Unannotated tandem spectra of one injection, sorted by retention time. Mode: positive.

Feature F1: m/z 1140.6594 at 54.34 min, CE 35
m/z=1010.552 rel_int=28, m/z=1011.537 rel_int=44, m/z=1053.589 rel_int=23, m/z=1054.548 rel_int=30, m/z=1081.602 rel_int=642, m/z=1082.601 rel_int=999
m/z=1111.532 rel_int=21, m/z=1112.623 rel_int=35, m/z=1121.556 rel_int=239, m/z=1122.564 rel_int=424

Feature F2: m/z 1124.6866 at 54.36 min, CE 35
m/z=864.546 rel_int=28, m/z=995.582 rel_int=63, m/z=1038.426 rel_int=43, m/z=1062.692 rel_int=23, m/z=1065.792 rel_int=166, m/z=1066.598 rel_int=999
m/z=1067.614 rel_int=42, m/z=1096.404 rel_int=27, m/z=1106.553 rel_int=290

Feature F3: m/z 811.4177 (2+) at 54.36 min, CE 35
m/z=308.243 rel_int=23, m/z=609.342 rel_int=23, m/z=666.211 rel_int=124, m/z=666.900 rel_int=52, m/z=671.591 rel_int=23, m/z=680.335 rel_int=695
m/z=681.399 rel_int=35, m/z=723.090 rel_int=149, m/z=728.171 rel_int=82, m/z=736.809 rel_int=999, m/z=737.533 rel_int=246, m/z=788.289 rel_int=166
m/z=789.016 rel_int=68, m/z=793.665 rel_int=125, m/z=794.470 rel_int=27, m/z=802.183 rel_int=27, m/z=994.416 rel_int=24, m/z=995.490 rel_int=46
m/z=1065.464 rel_int=47, m/z=1066.403 rel_int=88, m/z=1164.478 rel_int=95, m/z=1165.495 rel_int=176, m/z=1166.475 rel_int=54, m/z=1221.639 rel_int=44
m/z=1222.591 rel_int=67, m/z=1223.516 rel_int=27

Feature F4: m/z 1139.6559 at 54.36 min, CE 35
m/z=1011.548 rel_int=46, m/z=1054.590 rel_int=27, m/z=1081.715 rel_int=250, m/z=1082.589 rel_int=999, m/z=1083.575 rel_int=24, m/z=1112.708 rel_int=34
m/z=1121.736 rel_int=83, m/z=1122.595 rel_int=405

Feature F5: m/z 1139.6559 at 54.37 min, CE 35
m/z=1010.479 rel_int=55, m/z=1053.615 rel_int=26, m/z=1081.545 rel_int=999, m/z=1082.636 rel_int=35, m/z=1111.547 rel_int=24, m/z=1121.584 rel_int=371

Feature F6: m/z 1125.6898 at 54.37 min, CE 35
m/z=995.622 rel_int=65, m/z=996.664 rel_int=59, m/z=1038.801 rel_int=33, m/z=1039.667 rel_int=31, m/z=1066.542 rel_int=999, m/z=1067.599 rel_int=948
m/z=1068.470 rel_int=21, m/z=1096.630 rel_int=28, m/z=1097.614 rel_int=33, m/z=1106.644 rel_int=213, m/z=1107.659 rel_int=253

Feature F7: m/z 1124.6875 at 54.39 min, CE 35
m/z=995.545 rel_int=60, m/z=1038.538 rel_int=43, m/z=1066.543 rel_int=999, m/z=1067.567 rel_int=33, m/z=1096.745 rel_int=28, m/z=1106.545 rel_int=234

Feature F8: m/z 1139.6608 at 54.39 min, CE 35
m/z=1010.511 rel_int=36, m/z=1053.528 rel_int=34, m/z=1081.517 rel_int=999, m/z=1082.485 rel_int=44, m/z=1111.602 rel_int=28, m/z=1121.591 rel_int=400

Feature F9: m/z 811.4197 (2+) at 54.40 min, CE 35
m/z=666.244 rel_int=121, m/z=666.910 rel_int=33, m/z=671.835 rel_int=23, m/z=679.862 rel_int=98, m/z=680.603 rel_int=445, m/z=722.982 rel_int=119
m/z=727.959 rel_int=44, m/z=728.721 rel_int=22, m/z=736.957 rel_int=999, m/z=737.888 rel_int=22, m/z=788.319 rel_int=136, m/z=788.921 rel_int=41
m/z=793.563 rel_int=77, m/z=995.516 rel_int=37, m/z=1065.491 rel_int=31, m/z=1066.484 rel_int=62, m/z=1164.513 rel_int=68, m/z=1165.521 rel_int=126
m/z=1166.476 rel_int=52, m/z=1221.517 rel_int=26, m/z=1222.552 rel_int=53, m/z=1223.564 rel_int=33

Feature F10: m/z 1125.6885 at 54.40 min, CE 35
m/z=996.615 rel_int=63, m/z=1039.585 rel_int=34, m/z=1066.047 rel_int=36, m/z=1067.487 rel_int=999, m/z=1068.520 rel_int=21, m/z=1097.826 rel_int=22
m/z=1107.611 rel_int=257

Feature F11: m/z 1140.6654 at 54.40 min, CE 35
m/z=1011.506 rel_int=35, m/z=1054.657 rel_int=24, m/z=1081.569 rel_int=319, m/z=1082.562 rel_int=999, m/z=1083.562 rel_int=32, m/z=1112.678 rel_int=28
m/z=1121.782 rel_int=137, m/z=1122.630 rel_int=393

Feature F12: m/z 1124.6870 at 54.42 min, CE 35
m/z=864.438 rel_int=23, m/z=995.616 rel_int=71, m/z=1038.581 rel_int=41, m/z=1065.739 rel_int=212, m/z=1066.616 rel_int=999, m/z=1067.680 rel_int=54
m/z=1096.521 rel_int=43, m/z=1105.681 rel_int=30, m/z=1106.607 rel_int=276

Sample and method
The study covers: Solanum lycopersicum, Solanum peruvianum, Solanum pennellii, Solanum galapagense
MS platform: LTQ-FT (Thermo Fisher Scientific)
Sample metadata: tissue: fruit; organism: Solanum peruvianum; cultivar: LA0372
Study: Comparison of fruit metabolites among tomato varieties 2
